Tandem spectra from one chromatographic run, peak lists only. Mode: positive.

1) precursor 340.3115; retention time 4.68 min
338.1059 66
323.2103 54
322.2309 92
322.1487 67
315.1479 38
288.1635 100
281.9184 43
270.9616 74
239.1818 82
174.9789 20
173.1335 56
166.0878 64
163.0807 93
150.0618 57
145.0658 66
138.0984 98

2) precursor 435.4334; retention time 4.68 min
433.2552 100
421.2645 64
398.3069 50
391.1812 58
386.9284 43
378.9190 64
373.1736 59
354.8310 42
343.2123 64
337.1553 46
323.2103 43
317.1717 59
309.2134 58
289.1574 53
274.9822 51
270.1041 62
263.1253 49
245.1393 75
221.1392 49
197.0546 46
193.1165 59
179.0718 61

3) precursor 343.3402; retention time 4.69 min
341.1591 13
326.2657 15
321.6635 15
301.1022 13
290.1974 12
290.0110 17
285.1385 14
278.0266 14
265.1241 15
247.1656 14
242.2482 16
241.2854 24
241.2370 25
240.2310 100
227.1210 12
223.8492 12
219.0140 14
176.1022 12
170.9934 13
169.2208 15
167.1101 14
159.0932 14

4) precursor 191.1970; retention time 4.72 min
177.0912 25
172.1529 100
167.9755 28
149.9673 30
105.0735 27

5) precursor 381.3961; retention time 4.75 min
379.2525 71
379.2082 69
366.1042 96
365.2670 53
361.2130 73
347.1853 88
323.1927 55
322.9137 86
321.1462 71
316.0991 88
307.1805 65
301.1768 24
292.1973 63
282.9720 59
278.1725 65
265.1176 67
262.9384 86
257.0956 100
255.0736 59
251.1229 61
82.0737 12

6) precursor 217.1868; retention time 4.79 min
215.2262 22
215.0998 86
209.1309 59
200.1311 79
198.1487 79
197.1891 83
189.1118 69
157.0869 100
146.9415 67
135.0016 31
123.0109 88
114.0568 84
80.9063 83

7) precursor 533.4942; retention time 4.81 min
531.2971 76
530.3967 67
530.2913 69
515.3456 100
501.3351 78
495.3251 70
490.1529 70
469.3084 75
454.1939 63
419.2444 72
419.2013 85
391.1837 67
351.0859 63
330.2062 63
319.1776 61
309.1790 87
225.0926 84
220.9414 67
185.0565 73
125.0807 70
121.1071 93
119.0857 63

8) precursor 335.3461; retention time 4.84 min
333.6975 100
333.2043 86
319.2346 69
309.6690 67
301.1461 71
300.1973 59
296.1600 94
294.0237 33
293.1713 84
281.1544 76
279.7648 27
273.1940 80
271.1096 86
254.1119 94
245.1211 39
244.9934 76
215.1094 82
212.8884 53
197.1248 98
168.1408 78
135.0964 96
132.8440 94

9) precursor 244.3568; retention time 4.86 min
242.2819 55
232.9972 66
227.1061 95
225.1463 100
224.1352 72
205.0761 62
204.9507 44
203.0097 56
202.0215 44
197.1164 62
183.0077 48
167.1051 72
162.0940 64
147.1247 77
143.1837 25
143.1551 34
119.1574 73
111.1241 30

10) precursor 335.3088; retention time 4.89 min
333.1895 90
332.9491 55
317.1794 66
315.1767 78
314.9118 62
308.0115 86
306.1320 84
301.2117 60
300.1559 88
267.1044 83
262.8773 66
251.1768 83
243.0103 78
235.0550 62
223.0879 55
179.1441 59
167.9731 100
167.0768 98
161.0595 57
149.1324 57
125.0941 69
123.9550 67

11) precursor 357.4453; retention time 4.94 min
355.2815 14
355.2261 19
355.2154 15
342.3014 16
341.2052 4
326.0754 5
315.0883 17
313.2015 21
291.7182 18
277.1449 14
267.0100 20
257.0320 12
255.2493 22
254.2488 100
253.1041 8
234.0706 18
227.0401 19
217.0485 21
153.0259 23
113.0229 8

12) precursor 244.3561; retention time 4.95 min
239.8445 52
224.0847 60
205.0990 31
178.9578 49
165.0359 69
164.0302 100
159.0658 53
141.1269 16
110.9292 42

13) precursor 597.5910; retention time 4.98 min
595.3356 100
582.2828 76
581.3370 78
574.6348 80
574.4059 95
565.2008 71
539.1029 71
510.0430 75
465.2612 89
454.0501 75
448.3104 78
441.2268 73
440.2368 80
309.1862 73
282.0194 76
250.1500 80
227.1603 85
209.0748 89
208.9325 78
193.0479 73
186.0813 82
136.1253 71

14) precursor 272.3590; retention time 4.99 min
270.1571 20
257.2492 30
256.7325 7
256.2576 22
255.2479 50
254.2656 26
254.2429 100
250.1248 33
245.1119 7
236.2312 10
233.1311 28
224.2338 13
220.0138 13
181.0374 18
148.9625 23
135.0017 22
123.0396 23
117.0556 30

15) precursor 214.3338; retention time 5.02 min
212.2098 42
204.1200 74
198.1152 41
191.1615 25
183.0887 68
174.9873 59
171.0900 28
145.8413 62
144.0853 100
125.9792 12
102.0907 53

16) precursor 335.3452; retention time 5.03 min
333.2021 90
319.2242 71
319.1139 51
296.0301 86
292.1911 49
275.1942 92
275.1282 90
240.9460 43
225.1077 73
221.0451 59
191.0817 84
180.0642 84
150.8921 88
123.0816 100
119.9451 16
115.0322 24

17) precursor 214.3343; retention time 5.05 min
212.2370 46
212.1316 44
211.0665 33
204.7802 45
198.1209 42
195.1160 59
187.1333 42
185.1137 53
183.0942 56
176.0392 51
174.9848 59
174.9663 77
174.0043 91
171.0354 59
159.8650 15
154.1680 44
131.0089 56
127.0088 56
125.9838 100
92.0490 29
85.9086 40

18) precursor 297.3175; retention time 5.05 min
295.2365 54
295.1883 54
281.2649 50
281.2048 47
279.2347 57
274.8907 70
263.1972 34
262.2232 47
257.2448 100
243.1627 17
239.2327 42
238.8842 54
236.9965 17
223.1685 50
217.1867 54
187.0517 43
171.1369 29
170.0583 74
167.9166 57
153.1616 51
124.9874 70

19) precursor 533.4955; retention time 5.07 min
531.9932 81
531.3090 66
528.3234 61
498.3150 75
477.2741 75
469.7013 78
450.8631 78
435.2389 62
423.2488 70
421.2086 70
420.3147 80
366.1735 72
364.8230 59
345.1646 59
291.1547 61
284.0012 67
277.1850 72
274.9864 73
251.2055 89
251.1266 100
219.0822 61
183.1022 66

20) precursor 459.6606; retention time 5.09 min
457.2874 8
425.2078 8
421.1390 8
413.2544 10
380.1217 10
373.1784 10
317.2398 9
314.1534 10
293.1136 8
281.1646 9
247.0566 8
234.1226 9
232.2600 7
231.2622 18
231.2448 8
230.2453 100
209.0764 7
204.8655 9
200.0074 9
131.0977 9
103.8899 10
99.0280 9

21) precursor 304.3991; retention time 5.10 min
302.3284 22
290.9102 16
286.3128 16
286.2713 93
285.2768 39
285.2431 35
285.1793 35
277.1253 23
269.2589 28
268.2594 100
251.2401 8
248.8802 15
246.9127 46
246.0817 40
240.8965 19
233.2284 38
211.1010 38
205.9035 12
172.0934 36
148.9892 44
143.9706 34

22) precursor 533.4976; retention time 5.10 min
531.3416 78
531.2865 100
531.2438 68
513.3153 73
496.1540 83
474.0062 70
469.7615 78
443.9101 58
438.3392 98
393.4225 98
385.2053 65
371.2436 62
369.1570 63
361.1494 58
319.6900 83
308.1514 65
305.1756 80
285.0718 60
284.1017 63
256.9238 95
184.0727 72
125.0875 83

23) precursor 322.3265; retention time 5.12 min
320.1313 29
320.1028 29
307.2334 22
289.1785 32
288.8402 26
281.0845 27
279.1928 21
277.0855 36
265.1472 30
215.1416 33
203.9693 26
201.9114 25
188.1281 35
184.9890 24
181.0856 26
160.9864 28
147.1152 25
140.0355 100
137.0578 25
105.9996 36
105.0675 32
95.0860 34

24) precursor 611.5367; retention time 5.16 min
609.3829 53
609.3224 62
609.2650 53
608.3432 60
608.3148 100
593.3730 63
590.3427 82
577.3803 53
559.1990 49
506.9286 51
501.1969 56
472.9017 53
423.2033 50
387.3167 50
384.8730 59
335.2295 57
225.1134 93
220.8881 72
185.8912 50
163.1521 53
123.0792 49
92.0718 79

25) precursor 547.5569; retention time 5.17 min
545.3537 89
544.5679 51
536.2510 45
529.8239 39
526.9926 46
513.3689 51
509.3597 40
503.8867 45
480.4784 49
458.4359 40
447.2994 39
443.1051 55
414.3104 61
390.6525 43
387.2368 100
382.1025 43
329.0429 40
320.9433 44
303.1764 61
236.9839 41
228.9029 40
165.9163 48

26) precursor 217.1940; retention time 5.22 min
215.2612 100
215.1765 79
215.0890 40
215.0511 43
214.7827 53
197.1137 34
197.0829 36
177.0040 37
167.9628 31
146.8763 42
110.0382 65
87.8727 56

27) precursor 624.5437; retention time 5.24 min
622.4151 65
621.4083 100
609.3141 63
591.9392 67
587.1561 78
577.1030 73
575.2975 78
550.6538 82
528.9632 73
489.1973 73
489.0476 62
459.6936 68
455.2504 67
421.3224 75
338.6921 72
335.2076 70
315.0742 63
280.9808 70
270.9391 92
187.0187 90
172.1951 72
155.0485 65

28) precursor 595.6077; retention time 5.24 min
593.3607 100
593.3286 53
592.3459 51
549.2306 62
511.8236 50
510.8922 55
508.8524 58
499.4299 49
430.8307 54
400.1444 54
388.2022 62
378.1987 47
351.1753 45
309.9176 61
308.2140 46
307.1913 49
243.9790 61
205.1160 58
172.1115 55
163.1064 72
93.9003 62
77.9344 70

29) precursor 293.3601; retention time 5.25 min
291.2213 90
291.1938 60
291.1237 60
290.7436 49
286.0803 41
283.0760 68
275.2236 49
275.1972 46
273.2169 41
273.1084 62
272.1556 78
233.0701 40
202.0101 48
195.1045 46
171.0924 64
160.1315 100
130.9996 42
117.9960 46
112.0785 57
111.1136 49
93.9832 48
88.0649 54

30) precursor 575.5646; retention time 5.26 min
569.2510 15
560.3465 17
557.3287 40
539.3206 21
454.9396 18
445.9612 16
415.2343 34
399.2428 24
397.2114 15
387.2390 100
386.9948 14
380.7338 14
370.2322 20
369.2303 34
351.2268 16
348.9631 18
245.1330 31
239.1079 16
227.1265 43
165.1275 16
153.0970 15
135.0776 16

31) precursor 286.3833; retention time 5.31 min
270.2806 17
269.2668 24
268.3051 15
268.2644 100
251.2078 17
250.2543 22
245.1859 12
244.1681 4
244.0251 11
241.0039 17
239.2472 34
238.2517 15
227.2046 17
224.1348 23
210.1387 8
205.1212 16
196.9707 15
184.9208 16
130.9993 19
103.0718 17
90.0135 11

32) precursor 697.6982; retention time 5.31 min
695.4685 51
695.3826 81
679.4122 100
611.7268 52
583.3182 52
524.2178 49
511.3140 51
510.3201 54
509.3308 82
495.3065 48
419.0618 56
393.3069 59
365.8981 65
277.0681 53
275.1339 48
268.2557 53
267.1655 51
245.1423 58
221.1420 66
188.1029 71
183.0988 60
176.9029 52

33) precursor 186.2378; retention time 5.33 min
184.0692 73
179.1064 78
168.1427 58
156.1343 77
146.9988 75
143.9915 60
142.1232 23
128.1115 100
119.0940 25
94.0369 100

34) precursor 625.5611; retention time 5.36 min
623.3617 69
623.3030 60
574.7760 75
463.2703 60
437.2147 77
394.2149 68
386.1770 89
363.2537 63
339.2301 69
339.1748 55
338.2081 78
337.2244 58
334.2057 68
311.2424 68
310.2301 100
301.1820 72
294.2105 58
288.2173 71
275.1965 55
209.1246 72
209.0296 60
125.0925 71

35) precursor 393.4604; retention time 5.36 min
391.2043 63
391.1590 43
390.7852 52
370.7517 80
359.2599 56
355.2131 65
350.1721 94
335.2957 89
334.1948 59
323.2387 65
323.1313 65
315.1935 81
310.9581 100
306.2809 87
290.2440 91
281.8447 72
268.2621 81
209.0123 61
199.1774 78
144.9866 57
115.9556 91
112.9774 80

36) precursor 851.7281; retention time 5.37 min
761.2360 8
523.2886 7
502.3233 7
501.1887 9
440.2436 8
439.2070 8
438.1940 28
437.2719 12
437.1956 100
437.0150 7
398.1041 8
393.3146 15
385.7392 8
385.1883 8
371.2461 8
310.2357 9
260.2121 8
222.1669 8
195.0012 8
177.0458 8
167.0789 7
134.9989 7

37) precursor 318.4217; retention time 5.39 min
316.3217 64
316.2312 17
315.2185 27
311.7518 18
301.2905 14
300.2847 100
283.2831 14
282.2758 22
271.2662 18
265.2566 30
252.2749 25
245.0676 15
225.1697 20
218.9902 24
217.0276 13
188.1248 25
188.0157 18
181.1333 25
158.1608 20
132.0925 21
123.1143 21
122.0657 22

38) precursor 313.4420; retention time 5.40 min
311.7058 19
311.2528 40
311.1633 34
311.1264 23
310.2426 31
307.3055 28
285.0976 27
274.9159 21
270.1888 32
268.2642 100
262.1640 20
258.2258 27
257.1461 40
247.0244 29
243.0065 40
217.9195 34
204.0367 34
189.1608 33
150.0689 31
135.0451 39
123.1208 34

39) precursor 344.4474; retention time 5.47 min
327.2756 15
327.1964 14
326.3124 15
310.3010 18
309.2975 25
309.2747 15
308.2932 100
306.2737 22
298.9151 14
298.1449 13
278.2828 18
276.2681 20
275.2260 16
242.2501 19
240.2353 15
238.8861 14
224.7665 19
217.0977 29
155.1050 16
149.0153 17
147.1363 18
121.0673 19

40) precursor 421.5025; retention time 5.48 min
419.2817 24
383.1249 27
349.1635 30
333.2603 24
322.9987 24
319.2864 42
318.2774 100
318.2245 27
275.3317 22
267.2661 32
258.0370 29
253.9112 32
245.0984 30
221.1003 31
209.0783 25
199.9671 27
194.0602 22
185.1182 24
174.1321 22
156.9517 26
135.0011 24
134.1125 25

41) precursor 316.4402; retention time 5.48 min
314.3286 96
314.2084 74
305.1952 96
301.2141 62
301.1796 70
286.1063 100
279.1384 91
273.9961 100
270.2737 87
267.0807 36
261.0311 51
249.0832 85
247.0836 68
171.8813 89
171.0293 81
143.0689 100

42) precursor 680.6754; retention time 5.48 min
678.1499 44
643.4271 39
604.8017 31
544.2875 35
499.3704 29
483.7623 26
467.3217 27
438.1900 47
437.1951 100
403.2218 26
397.8974 30
390.9265 31
376.2119 33
365.2852 35
361.6623 30
359.0295 27
349.8889 26
317.1215 32
289.1502 27
270.1691 35
266.2066 33
195.0288 38

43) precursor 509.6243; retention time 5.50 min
507.2814 14
491.0416 7
445.0956 8
432.1810 10
431.3004 8
426.1421 7
405.2823 7
399.2760 9
370.2191 7
363.9478 8
293.2214 8
267.2187 18
266.2087 100
243.1429 8
230.8934 7
228.7968 7
228.1081 9
210.7620 12
180.1730 8
158.0955 7
147.0398 8
143.1047 8

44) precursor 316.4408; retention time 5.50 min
314.0533 53
291.3164 18
277.2004 60
261.1919 56
260.0836 60
245.0704 79
238.0535 68
227.0575 100
195.1401 91
178.8985 77
103.9605 49

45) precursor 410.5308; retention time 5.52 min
408.1635 59
396.2202 51
393.3538 57
371.9669 58
358.1328 81
349.3271 49
348.1640 59
338.3395 100
311.1241 89
308.9995 65
304.9866 53
275.1600 51
274.0686 53
269.0811 66
268.2624 59
250.1836 57
234.9444 61
229.0768 53
228.7787 55
219.1018 58
100.0758 69
95.0895 66

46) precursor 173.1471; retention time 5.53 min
171.1089 70
157.9979 76
155.0009 56
133.0041 100
128.9869 100
125.1292 76
100.0161 46

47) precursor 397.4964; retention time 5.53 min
390.6748 24
382.8912 15
382.2101 18
380.3025 22
379.6702 22
377.2431 23
349.2006 18
338.8558 15
335.2138 20
334.2745 28
329.2404 18
327.1568 23
318.0896 19
313.1195 18
312.1344 15
311.1342 26
310.7193 18
298.3030 16
294.2795 100
250.8292 24
223.2001 24
173.1306 16

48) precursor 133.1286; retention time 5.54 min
121.0870 57
118.0536 100
117.0444 57

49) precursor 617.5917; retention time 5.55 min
614.3622 55
600.3437 37
581.3443 75
563.2844 36
552.3579 34
510.1624 40
456.3281 35
429.2482 100
419.2552 50
417.2427 33
411.2347 52
388.2168 33
353.8567 51
338.1055 43
329.0492 35
311.1160 53
290.0985 45
247.1307 41
229.0708 42
204.1505 50
125.0969 33
121.1023 36

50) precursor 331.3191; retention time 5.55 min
329.2426 32
329.1900 27
321.1990 6
315.1157 20
312.1486 30
311.1124 16
308.9157 35
289.1402 25
289.0691 25
284.2951 17
271.1939 11
269.9763 11
233.8174 10
229.0859 22
189.1221 21
156.9468 25
149.0597 100
105.0324 28

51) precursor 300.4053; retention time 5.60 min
283.2821 39
282.2780 100
265.2530 10
264.2652 15
258.2416 10
257.2480 12
253.2789 11
253.0273 12
252.2676 21
244.1802 10
240.2288 10
212.2204 9
211.2099 12
205.0098 9
186.1320 11
171.8369 10
165.1707 16
161.0867 8
108.0804 7
95.0817 10
85.9008 8
76.0573 8

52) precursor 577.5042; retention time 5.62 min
575.4529 8
575.3232 11
551.8478 8
507.3211 8
449.2653 7
438.2423 7
435.2266 7
380.2442 8
378.2176 7
337.0962 8
329.1356 8
313.1248 10
312.1331 14
311.1238 100
309.0274 7
259.1153 10
253.7431 10
227.1413 9
207.0863 8
194.2265 7
191.0973 7
181.0553 7

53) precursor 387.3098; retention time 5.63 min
369.2012 22
364.1536 38
363.1888 19
354.8978 28
346.1412 35
344.1914 22
341.1306 25
323.1221 60
318.7535 19
310.6666 28
306.1095 27
305.1076 100
282.2654 19
245.1357 28
227.1376 31
210.8945 25
191.1173 27
173.0886 25
151.1800 25
147.0808 24
138.9201 21
136.9214 63

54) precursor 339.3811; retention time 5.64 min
337.2002 16
337.1018 100
335.7458 6
335.1517 10
333.1221 16
332.8897 6
321.3058 16
303.8929 4
299.1661 12
279.2347 14
244.0465 9
229.0857 15
212.7686 11
208.9920 9
201.1647 10
199.1322 14
184.1691 13
173.9772 9
163.1439 11
163.1083 10
151.1139 15
134.8277 6

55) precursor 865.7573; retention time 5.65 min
862.4446 30
716.4669 36
711.2992 31
599.2565 100
580.2793 30
478.2634 27
411.2082 30
375.2244 28
361.2007 27
348.1936 35
313.1370 34
311.1239 96
297.1047 37
293.1190 33
275.1038 37
273.2225 33
259.1248 27
250.1174 34
231.1080 30
211.0769 36
193.1548 33
165.0531 39

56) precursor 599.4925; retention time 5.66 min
597.2841 36
581.3326 43
542.3718 35
531.3666 48
529.1306 34
511.2862 33
470.7216 28
452.2689 31
413.2605 41
393.2629 30
392.8132 50
344.2283 30
335.1080 42
324.8824 42
315.1896 37
312.1413 37
311.1237 100
311.0840 35
266.1611 33
239.1167 31
231.1322 40
215.0706 42

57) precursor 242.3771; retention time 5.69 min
240.2716 41
224.9362 77
203.1136 30
201.1221 57
201.0402 95
198.9888 88
197.2048 79
181.0765 70
173.0726 79
167.0734 100
160.0605 86
158.9646 77
130.9625 59

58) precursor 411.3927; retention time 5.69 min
409.2570 71
409.2127 71
406.8533 87
394.9174 75
394.7632 73
392.0912 79
373.1069 75
371.2408 92
369.0898 87
364.1445 75
329.2145 87
312.1374 69
249.1236 87
238.0714 90
209.1787 77
208.0722 100
205.1206 75
203.9254 81
201.9724 75
161.1395 100
102.0218 81
95.0486 87

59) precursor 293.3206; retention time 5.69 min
290.1013 17
277.1866 17
273.2090 21
269.9855 8
256.8840 16
255.1297 12
235.8782 8
188.9821 17
161.0940 17
160.1336 100
160.1005 21
158.1152 14
151.1112 21
150.0808 20
122.0960 8
97.0650 12

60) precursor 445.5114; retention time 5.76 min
443.3447 48
429.2966 50
428.2624 57
411.3559 45
387.3412 78
386.2024 41
384.0079 55
369.0201 56
368.3705 48
356.1420 40
343.1387 69
342.3026 68
342.2768 100
330.1603 54
322.1683 48
321.1548 48
293.0702 44
281.2022 51
169.8285 48
158.9667 45
116.0364 66
109.0980 49

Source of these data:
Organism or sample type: Homo sapiens
Mass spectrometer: maXis
Preparation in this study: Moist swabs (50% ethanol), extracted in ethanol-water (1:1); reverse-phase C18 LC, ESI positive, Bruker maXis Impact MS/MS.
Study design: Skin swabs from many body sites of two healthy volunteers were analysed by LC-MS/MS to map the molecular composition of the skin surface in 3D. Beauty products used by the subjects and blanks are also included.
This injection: clinical group: healthy; material: skin swab; extract: ethanol-water (1:1); method: electrospray ionization (positive), C18 reverse phase, maXis Impact
Study: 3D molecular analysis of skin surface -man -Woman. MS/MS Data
